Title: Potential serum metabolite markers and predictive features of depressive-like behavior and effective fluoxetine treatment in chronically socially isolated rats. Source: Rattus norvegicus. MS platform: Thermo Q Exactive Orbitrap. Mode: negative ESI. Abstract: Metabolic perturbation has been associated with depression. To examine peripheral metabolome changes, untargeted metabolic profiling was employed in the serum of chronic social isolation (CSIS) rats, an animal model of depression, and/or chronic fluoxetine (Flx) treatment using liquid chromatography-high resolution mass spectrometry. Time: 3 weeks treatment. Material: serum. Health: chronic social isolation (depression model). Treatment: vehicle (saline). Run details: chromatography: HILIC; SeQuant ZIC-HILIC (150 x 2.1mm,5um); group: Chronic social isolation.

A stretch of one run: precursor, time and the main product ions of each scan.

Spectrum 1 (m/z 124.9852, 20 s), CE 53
ions = [(61.9882,100.00),(91.9732,45.70),(92.1828,29.61),(59.8794,28.30),(50.5507,28.00),(77.2521,26.29)]

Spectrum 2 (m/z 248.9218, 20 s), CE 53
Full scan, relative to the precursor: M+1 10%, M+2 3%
ions = [(237.3404,100.00),(232.3098,85.69),(88.3511,76.51),(139.0946,71.39),(245.4904,71.00),(90.3995,69.73),(71.1276,66.50),(56.8000,65.77),(58.9475,59.23),(54.3676,58.64),(52.6174,56.40)]

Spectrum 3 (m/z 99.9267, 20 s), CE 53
ions = [(99.9267,100.00),(91.9749,62.60),(83.4488,53.91),(53.1778,53.66),(87.6188,49.76),(66.5252,48.68)]

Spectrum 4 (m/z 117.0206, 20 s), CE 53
ions = [(99.9267,100.00),(73.0294,7.43),(74.9394,4.34)]

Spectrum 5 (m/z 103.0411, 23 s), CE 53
ions = [(67.8098,100.00),(75.1518,97.66),(68.6850,90.97),(51.0491,88.18),(69.5299,83.54)]

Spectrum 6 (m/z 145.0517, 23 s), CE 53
ions = [(115.9220,100.00),(91.9728,98.78),(82.3798,65.53),(58.1124,55.13),(135.7837,49.98),(51.3855,49.90),(56.4167,47.53),(54.6695,45.97)]

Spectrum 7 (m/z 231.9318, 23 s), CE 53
ions = [(91.9739,100.00),(61.9883,88.48),(164.8635,74.90),(113.0881,71.53),(79.9530,63.38),(81.9943,62.79),(178.0426,61.91)]

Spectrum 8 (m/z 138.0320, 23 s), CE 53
ions = [(91.0347,100.00),(78.8779,82.62),(54.7018,78.37),(71.8621,78.17),(59.6989,76.86),(50.0033,71.88),(57.4701,69.97),(58.7221,66.70),(52.5483,64.21)]

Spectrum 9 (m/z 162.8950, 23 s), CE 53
ions = [(61.9883,100.00),(112.1985,95.41),(75.5194,84.72),(111.1544,83.84),(59.2673,83.50),(54.0695,79.88)]

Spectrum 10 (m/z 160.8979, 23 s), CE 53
ions = [(95.1266,100.00),(94.1956,90.86),(65.7609,89.20),(57.3798,87.30),(61.1394,84.23),(65.3387,83.99),(57.5036,81.29)]

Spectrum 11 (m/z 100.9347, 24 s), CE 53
ions = [(68.1992,100.00),(80.0032,84.28),(70.2332,83.40)]

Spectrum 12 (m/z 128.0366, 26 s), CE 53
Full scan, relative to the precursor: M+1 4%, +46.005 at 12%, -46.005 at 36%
ions = [(91.9735,100.00),(67.4707,53.66),(79.2160,50.54),(54.4088,47.39),(60.2214,46.70),(51.3901,40.94),(50.8074,39.60)]

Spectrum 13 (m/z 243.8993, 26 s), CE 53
ions = [(61.9883,100.00),(99.9268,80.57),(86.8468,64.99),(107.4630,63.38),(155.9816,62.30),(91.4595,62.06),(137.6882,57.81),(166.5629,55.37),(102.4790,55.13),(54.7890,51.61),(75.5753,50.59),(65.5306,50.39),(75.7751,49.58),(55.3740,48.19)]

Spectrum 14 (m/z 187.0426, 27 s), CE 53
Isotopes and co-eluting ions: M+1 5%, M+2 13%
ions = [(115.0222,100.00),(159.0754,78.71),(113.0796,61.82),(72.9882,58.11),(89.8751,53.03),(72.9800,51.32)]

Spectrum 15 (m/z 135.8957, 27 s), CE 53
ions = [(60.6794,100.00),(66.5242,88.57),(63.5730,79.49),(51.1079,73.58)]

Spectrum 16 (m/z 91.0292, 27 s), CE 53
ions = [(83.7885,100.00),(64.5131,89.75),(76.2996,89.65),(79.0952,85.40),(77.4347,81.01)]

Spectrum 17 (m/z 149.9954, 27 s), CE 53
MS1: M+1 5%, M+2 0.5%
ions = [(136.5947,100.00),(106.1797,86.47),(104.0122,85.99),(85.8987,84.62),(134.8003,82.76),(64.5682,77.98),(58.1312,70.90),(54.6131,70.36)]

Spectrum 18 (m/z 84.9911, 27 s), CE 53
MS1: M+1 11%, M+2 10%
ions = [(83.3452,100.00),(75.1897,92.04)]

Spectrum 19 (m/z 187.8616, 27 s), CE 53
ions = [(91.9743,100.00),(84.5429,94.53),(149.8273,79.44),(114.0191,78.76),(98.2396,73.24),(85.2829,67.72),(51.4531,63.13),(53.6220,61.87),(58.6440,60.25)]

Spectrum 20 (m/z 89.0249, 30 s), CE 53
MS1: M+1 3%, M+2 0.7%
ions = [(89.0251,100.00),(87.0096,2.14),(71.0140,1.96),(52.0334,0.93)]

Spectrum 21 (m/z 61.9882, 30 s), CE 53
ions = [(61.9882,100.00)]

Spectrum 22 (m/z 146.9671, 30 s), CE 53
ions = [(61.9882,100.00)]

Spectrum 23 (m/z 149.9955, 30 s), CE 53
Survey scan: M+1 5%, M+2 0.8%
ions = [(149.9961,100.00),(106.0063,59.33),(58.9667,44.14),(70.0811,42.63)]

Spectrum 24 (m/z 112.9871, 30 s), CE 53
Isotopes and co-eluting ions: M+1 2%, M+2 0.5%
ions = [(68.9958,100.00),(88.1646,13.99),(66.6903,12.38),(68.8411,10.71)]

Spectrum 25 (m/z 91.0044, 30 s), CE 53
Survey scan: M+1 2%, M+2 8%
ions = [(75.0439,100.00),(52.4718,95.95),(68.5539,94.97),(57.3898,94.92),(50.8001,89.65),(66.1482,89.55)]

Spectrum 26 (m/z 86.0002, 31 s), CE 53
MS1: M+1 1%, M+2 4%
ions = [(86.0001,100.00),(83.3401,28.00),(67.3605,23.75)]

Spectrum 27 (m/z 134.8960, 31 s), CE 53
ions = [(134.8961,100.00),(99.9267,35.06),(89.9874,7.41)]

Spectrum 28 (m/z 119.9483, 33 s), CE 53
ions = [(61.9883,100.00),(88.6225,4.91),(69.7020,4.61),(50.7217,4.59),(71.3767,4.49),(89.4756,4.47),(61.4471,4.47),(77.7375,4.26),(79.8244,4.20),(69.6434,4.10),(57.1734,3.98)]

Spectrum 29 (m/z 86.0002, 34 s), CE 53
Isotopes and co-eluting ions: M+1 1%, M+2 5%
ions = [(58.1271,100.00),(68.7837,98.29),(65.5029,92.87)]

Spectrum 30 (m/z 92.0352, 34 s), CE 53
ions = [(92.0351,100.00),(70.9632,17.46),(87.8796,15.76),(62.9245,15.69)]

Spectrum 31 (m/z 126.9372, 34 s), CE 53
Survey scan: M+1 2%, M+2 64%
ions = [(82.9466,100.00),(55.9499,31.91),(70.4117,30.96),(61.3232,30.91),(83.7321,29.54),(89.8782,29.35),(50.3281,26.90),(53.5676,25.44),(54.7451,25.44)]

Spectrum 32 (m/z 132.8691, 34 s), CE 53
ions = [(132.8689,100.00),(125.2717,21.29),(66.5370,16.13)]

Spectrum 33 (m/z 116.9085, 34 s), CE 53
ions = [(99.9268,100.00),(73.0302,6.29),(109.0215,6.05)]

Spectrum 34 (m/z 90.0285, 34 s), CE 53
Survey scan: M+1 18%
ions = [(90.0287,100.00),(85.5443,38.67),(78.3363,35.08)]

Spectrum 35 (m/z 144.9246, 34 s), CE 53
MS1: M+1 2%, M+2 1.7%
ions = [(115.9221,100.00),(76.5111,57.57),(128.7913,56.79),(68.0422,54.49),(79.4158,52.59),(66.0405,47.27),(63.6144,44.46),(62.5682,43.53),(52.2047,42.75)]

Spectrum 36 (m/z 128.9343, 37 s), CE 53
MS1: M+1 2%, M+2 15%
ions = [(84.9437,100.00),(85.6521,98.73),(96.7929,87.74),(59.9823,75.63),(62.2674,75.15),(50.6630,73.97),(51.2645,72.66),(51.7494,69.92),(60.0157,65.77)]

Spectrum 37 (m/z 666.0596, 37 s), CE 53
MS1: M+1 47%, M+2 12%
ions = [(666.0627,100.00),(184.0414,61.96),(99.9269,57.13),(109.9352,17.61),(400.3907,17.16),(137.8464,15.01),(166.9531,14.81),(62.9970,13.33),(85.0309,13.07)]

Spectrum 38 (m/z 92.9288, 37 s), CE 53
ions = [(92.9288,100.00),(65.0144,71.58),(56.0081,66.46)]

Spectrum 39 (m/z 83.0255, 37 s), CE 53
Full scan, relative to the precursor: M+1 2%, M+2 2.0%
ions = [(83.0256,100.00),(81.2550,29.22),(52.1339,28.03),(79.8338,27.22)]

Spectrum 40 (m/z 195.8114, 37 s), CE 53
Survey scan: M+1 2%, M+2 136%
ions = [(160.8438,100.00),(195.8116,85.60),(122.3251,78.52),(89.3919,69.97),(178.7313,61.91),(122.4776,59.38),(85.1835,55.81)]

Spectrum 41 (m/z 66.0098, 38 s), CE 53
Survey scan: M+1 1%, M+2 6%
ions = [(66.0097,100.00),(58.1252,4.14),(58.6346,3.80)]

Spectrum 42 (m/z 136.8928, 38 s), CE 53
ions = [(136.8935,100.00),(87.2807,63.09),(129.3397,57.50),(110.0556,55.63),(50.6546,42.75)]

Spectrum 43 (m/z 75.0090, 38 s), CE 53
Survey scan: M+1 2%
ions = [(75.0090,100.00),(62.5131,49.51),(62.5625,46.22),(57.9789,42.65),(63.6321,42.38),(52.4351,41.72)]

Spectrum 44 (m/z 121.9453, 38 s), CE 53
ions = [(61.9884,100.00),(88.8202,15.14),(68.3462,14.40),(77.4373,14.04),(94.3806,13.23),(79.0401,13.17),(118.4735,12.98),(113.4308,12.94)]

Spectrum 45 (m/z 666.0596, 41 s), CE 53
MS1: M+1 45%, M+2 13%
ions = [(184.0413,100.00),(99.9268,86.33),(100.9268,36.06),(185.0447,31.54),(109.9356,26.51),(91.9761,23.90),(249.0549,21.85),(95.0148,16.92),(221.0623,16.53),(175.8084,15.12),(216.9053,13.24),(431.8744,13.04),(380.9033,13.01),(360.0048,12.85),(209.2051,11.97),(51.9370,9.05)]

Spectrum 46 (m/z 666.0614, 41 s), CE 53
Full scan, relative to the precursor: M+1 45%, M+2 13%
ions = [(666.0602,100.00),(184.0410,39.48),(99.9268,26.22),(221.0609,9.52),(358.9993,9.25),(109.9353,7.14),(74.0101,5.51),(193.0663,5.41),(168.0465,4.94),(248.0483,4.72),(65.9984,4.61),(249.0558,4.17),(91.9772,3.82),(91.9716,3.45),(179.0106,3.31),(115.9219,3.19),(167.0510,2.76),(125.9298,2.76),(515.0455,2.63),(219.0463,2.43),(348.9641,2.41),(120.0106,2.38)]

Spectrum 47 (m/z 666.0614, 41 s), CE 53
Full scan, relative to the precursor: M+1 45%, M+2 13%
ions = [(91.9743,100.00),(99.9272,54.74),(184.0410,48.14),(185.0450,41.28),(101.9253,38.92),(100.9273,33.81),(286.9870,31.23),(287.2332,29.61),(134.0042,29.49),(167.2096,28.15),(116.8844,28.08),(200.0719,27.59),(52.9196,23.46)]

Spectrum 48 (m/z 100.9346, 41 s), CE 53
ions = [(91.9727,100.00),(93.7125,31.71)]

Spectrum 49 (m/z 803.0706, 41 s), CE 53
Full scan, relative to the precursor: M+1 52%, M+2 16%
ions = [(661.4839,100.00),(181.0025,96.97),(722.3405,90.48),(186.0657,80.66),(216.2155,79.25)]

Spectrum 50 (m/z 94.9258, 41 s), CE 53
ions = [(57.4719,100.00)]

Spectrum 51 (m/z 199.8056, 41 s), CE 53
ions = [(95.8184,100.00),(143.0415,85.74),(188.2660,79.83),(99.6433,77.34)]

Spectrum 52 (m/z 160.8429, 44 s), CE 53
ions = [(91.9747,100.00),(160.8437,31.23),(125.9473,24.19),(51.9285,23.02)]

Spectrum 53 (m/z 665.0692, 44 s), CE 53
ions = [(91.9730,100.00),(352.4112,91.46),(543.9709,89.45),(404.2199,89.26)]

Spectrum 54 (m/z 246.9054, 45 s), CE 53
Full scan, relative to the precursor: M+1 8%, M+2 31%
ions = [(246.9052,100.00),(123.0830,6.98),(91.9759,4.30),(151.8503,4.25),(230.8161,3.92),(145.0121,3.42)]

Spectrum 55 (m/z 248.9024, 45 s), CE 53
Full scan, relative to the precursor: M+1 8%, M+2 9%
ions = [(248.9020,100.00),(91.9772,28.93),(91.9721,15.69),(113.1525,11.18),(62.0299,10.89)]

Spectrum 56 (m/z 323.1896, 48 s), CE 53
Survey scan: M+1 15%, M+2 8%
ions = [(96.9611,100.00),(323.1888,54.25),(79.9578,41.92),(95.9532,21.40),(98.9569,16.21),(81.9534,2.79),(122.9769,2.58),(98.9651,2.36)]

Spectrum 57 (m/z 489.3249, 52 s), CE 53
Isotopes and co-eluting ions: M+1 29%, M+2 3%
ions = [(96.9611,100.00),(489.3257,24.39),(79.9578,24.27),(95.9533,11.30),(409.3690,3.05)]

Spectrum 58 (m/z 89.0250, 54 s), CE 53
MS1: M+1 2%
ions = [(89.0250,100.00),(71.0138,2.03),(87.0096,1.73),(63.3241,1.61),(69.2234,1.56)]

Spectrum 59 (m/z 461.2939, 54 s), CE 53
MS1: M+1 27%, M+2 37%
ions = [(96.9610,100.00),(79.9577,28.17),(461.2954,25.76),(63.9625,8.70),(95.9532,8.28),(91.9769,7.13),(82.8737,6.29),(186.0169,6.22),(269.7710,6.03),(67.9428,5.62),(78.9103,5.00)]

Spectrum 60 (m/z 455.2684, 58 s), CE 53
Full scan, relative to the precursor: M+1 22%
ions = [(96.9610,100.00),(79.9578,50.34),(337.2453,33.86),(455.2661,30.49),(91.9754,28.76),(397.0221,26.12),(149.0630,25.02),(60.8863,20.37)]
